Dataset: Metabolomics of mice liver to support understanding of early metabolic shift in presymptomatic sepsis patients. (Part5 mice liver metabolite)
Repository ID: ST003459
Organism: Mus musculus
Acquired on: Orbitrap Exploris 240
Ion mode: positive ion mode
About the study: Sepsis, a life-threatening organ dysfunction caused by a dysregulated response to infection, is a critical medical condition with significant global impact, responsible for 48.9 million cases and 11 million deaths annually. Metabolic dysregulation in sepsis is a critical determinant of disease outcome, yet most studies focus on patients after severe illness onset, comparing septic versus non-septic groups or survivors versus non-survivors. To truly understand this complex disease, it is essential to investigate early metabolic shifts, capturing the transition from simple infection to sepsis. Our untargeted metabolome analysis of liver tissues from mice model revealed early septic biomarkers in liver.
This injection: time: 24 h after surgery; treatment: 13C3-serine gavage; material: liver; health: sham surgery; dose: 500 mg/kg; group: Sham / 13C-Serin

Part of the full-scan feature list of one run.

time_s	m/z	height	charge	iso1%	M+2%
333	710.850	5.0e5	2	57	-
333	130.086	3.5e5	-	-	-
333	450.306	2.5e5	-	-	-
333	395.229	2.4e5	-	-	-
333	389.252	2.4e5	-	-	-
333	268.127	2.2e5	-	-	-
333	282.142	2.1e5	-	-	-
333	100.076	1.9e5	-	-	-
334	373.281	1.7e6	1	18	-
334	331.234	5.3e5	-	-	-
334	542.275	4.6e5	2	63	-
334	421.256	4.0e5	-	-	-
334	317.182	3.7e5	-	-	-
334	134.081	2.9e5	-	-	-
334	209.102	2.8e5	-	-	-
334	474.304	2.6e5	-	-	-
334	157.097	2.4e5	-	-	-
334	407.209	1.8e5	-	-	-
334	149.060	1.6e6	1	11	-
334	131.049	9.9e5	-	-	-
334	266.011	9.3e5	1	12	10
334	369.175	9.1e5	-	-	-
334	550.163	8.6e5	-	-	-
334	385.085	7.1e5	-	-	-
334	103.054	4.3e5	-	-	-
334	246.145	4.1e5	-	-	-
334	549.155	3.7e5	-	-	-
334	375.224	3.2e5	-	-	-
334	352.214	2.9e5	-	-	-
334	373.208	2.3e5	-	-	-
334	487.257	2.2e5	-	-	-
334	405.228	2.1e5	-	-	-
334	167.083	1.9e5	-	-	-
334	464.250	1.9e5	-	-	-
334	413.124	1.7e5	-	-	-
334	418.264	1.6e5	-	-	-
335	349.154	8.3e5	-	-	-
335	373.256	5.3e5	-	-	-
335	150.058	3.9e5	-	-	-
335	437.214	3.7e5	2	42	-
335	247.111	3.6e5	-	-	-
335	243.158	3.1e5	2	31	-
335	557.292	2.0e5	-	-	-
335	371.136	1.7e5	-	-	-
336	418.753	1.1e6	2	44	-
336	381.177	4.4e5	-	-	-
336	271.109	3.2e5	-	-	-
336	555.307	2.4e5	2	75	-
336	384.772	2.2e5	2	38	-
336	361.208	2.2e5	-	-	-
336	489.286	1.8e5	-	-	-
336	204.087	1.8e5	-	-	-
336	456.803	1.6e5	-	-	-
336	643.391	6.2e5	2	70	-
336	508.261	5.6e5	2	60	-
336	568.297	5.0e5	2	63	-
336	429.263	3.6e5	3	63	-
336	417.246	2.1e5	-	-	-
336	401.233	1.9e5	-	-	-
336	403.159	1.8e5	-	-	-
336	360.167	1.8e5	-	-	-
337	213.160	9.8e5	1	12	-
337	310.174	6.4e5	1	17	-
337	282.142	5.0e5	-	-	-
337	359.104	3.0e5	-	-	-
337	423.235	2.9e5	-	-	-
337	542.330	2.2e5	-	-	-
337	222.149	2.0e5	-	-	-
337	345.224	1.9e5	-	-	-
338	133.061	1.5e6	-	-	-
338	476.271	1.5e6	1	23	-
338	306.112	1.3e6	1	12	-
338	485.359	9.5e5	1	29	-
338	311.687	8.2e5	2	33	-
338	261.655	7.8e5	2	17	-
338	376.263	7.2e5	2	46	-
338	328.094	5.9e5	-	-	-
338	338.859	5.2e5	3	51	-
338	283.129	4.7e5	-	-	-
338	357.866	4.6e5	3	72	-
338	409.245	3.3e5	-	-	-
338	242.150	3.0e5	-	-	-
338	416.262	2.9e5	-	-	-
338	536.295	2.5e5	-	-	-
338	507.785	2.4e5	2	60	-
338	295.674	2.1e5	-	-	-
338	402.235	2.0e5	-	-	-
338	104.963	1.7e5	-	-	-
338	203.139	1.2e6	1	10	-
338	316.212	6.3e5	-	-	-
338	321.099	6.0e5	2	46	-
338	290.171	4.4e5	-	-	-
338	581.802	3.7e5	2	53	-
338	419.779	2.0e5	-	-	-
338	641.191	2.0e5	-	-	-
338	402.271	1.7e5	-	-	-
339	136.076	1.1e6	-	-	-
339	399.266	9.4e5	2	43	-
339	418.266	5.3e5	-	-	-
339	530.265	3.5e5	2	53	-
339	236.092	3.1e5	-	-	-
339	340.198	2.2e5	-	-	-
339	367.185	1.7e5	-	-	-
339	489.257	1.6e5	-	-	-
339	702.852	1.6e5	-	-	-
340	302.196	9.0e5	1	17	-
340	331.234	5.2e5	-	-	-
340	625.318	4.0e5	2	58	-
340	332.170	3.4e5	-	-	-
340	465.743	2.8e5	-	-	-
340	373.221	2.1e5	-	-	-
340	542.837	1.8e5	-	-	-
340	366.214	1.6e5	-	-	-
340	89.060	8.0e5	-	-	-
340	390.187	4.7e5	-	-	-
340	527.339	3.4e5	3	96	-
340	286.176	3.3e5	-	-	-
340	217.105	3.2e5	-	-	-
340	319.140	2.8e5	-	-	-
340	177.112	2.6e5	-	-	-
340	324.191	2.3e5	-	-	-
340	599.321	2.2e5	2	61	-
340	303.131	2.0e5	-	-	-
340	274.176	1.8e5	-	-	-
340	395.756	1.7e5	-	-	-
340	379.209	1.6e5	-	-	-
341	382.245	9.6e5	-	-	-
341	401.287	8.1e5	1	19	-
341	133.086	6.3e5	-	-	-
341	549.781	6.0e5	2	51	-
341	359.240	4.8e5	-	-	-
341	241.116	4.5e5	-	-	-
341	247.129	3.4e5	-	-	-
341	449.789	3.3e5	2	48	-
341	132.102	2.7e5	-	-	-
341	201.123	2.4e5	-	-	-
341	173.128	2.3e5	-	-	-
342	444.293	1.2e6	1	20	4
342	549.234	6.9e5	1	25	-
342	377.146	4.8e5	-	-	-
342	346.137	4.8e5	-	-	-
342	251.077	3.9e5	-	-	-
342	137.046	3.8e5	-	-	-
342	558.361	3.2e5	-	-	-
342	494.260	3.0e5	-	-	-
342	331.192	2.8e5	-	-	-
342	418.907	2.3e5	3	76	-
342	357.213	2.3e5	-	-	-
342	314.115	1.9e5	-	-	-
342	273.059	1.7e5	-	-	-
342	514.263	1.7e5	-	-	-
342	395.237	1.6e5	-	-	-
342	513.303	7.2e5	1	24	-
342	252.158	6.0e5	2	28	-
342	537.817	2.5e5	2	32	-
342	468.245	2.4e5	1	35	-
342	382.180	2.3e5	-	-	-
342	544.314	2.0e5	-	-	-
342	505.611	1.8e5	3	80	-
342	537.566	1.7e5	2	87	-
342	457.277	1.6e5	-	-	-
343	616.322	6.4e5	3	99	-
344	72.081	7.0e5	-	-	-
344	421.275	6.5e5	3	73	-
344	233.149	6.5e5	-	-	-
344	225.121	5.9e5	-	-	-
344	631.409	4.4e5	2	74	-
344	385.256	3.0e5	-	-	-
344	406.274	2.7e5	-	-	-
344	104.071	2.4e5	-	-	-
344	546.793	2.3e5	2	51	-
344	486.732	1.9e5	-	-	-
344	398.222	1.9e5	-	-	-
344	515.283	1.6e5	-	-	-
344	268.127	6.9e5	-	-	-
344	229.118	6.6e5	-	-	-
344	331.234	6.5e5	-	-	-
344	373.281	6.5e5	1	21	-
344	522.666	6.3e5	3	103	-
344	317.161	5.0e5	-	-	-
344	228.134	3.0e5	-	-	-
344	362.180	2.5e5	-	-	-
344	459.269	2.4e5	3	86	-
344	421.256	2.2e5	-	-	-
345	384.772	1.1e6	2	44	-
345	460.217	1.1e6	2	45	-
345	619.907	1.0e6	2	64	-
345	357.747	9.9e5	2	39	-
345	286.176	4.7e5	-	-	-
345	345.250	4.1e5	-	-	-
345	256.850	3.1e5	3	36	-
345	574.311	3.0e5	2	70	-
345	354.079	2.2e5	-	-	-
345	615.283	1.8e5	-	-	-
345	283.175	1.7e5	-	-	-
346	369.219	1.4e6	2	39	-
346	494.264	5.6e5	2	50	-
346	365.182	4.8e5	-	-	-
346	505.256	3.3e5	2	49	-
346	300.202	2.7e5	-	-	-
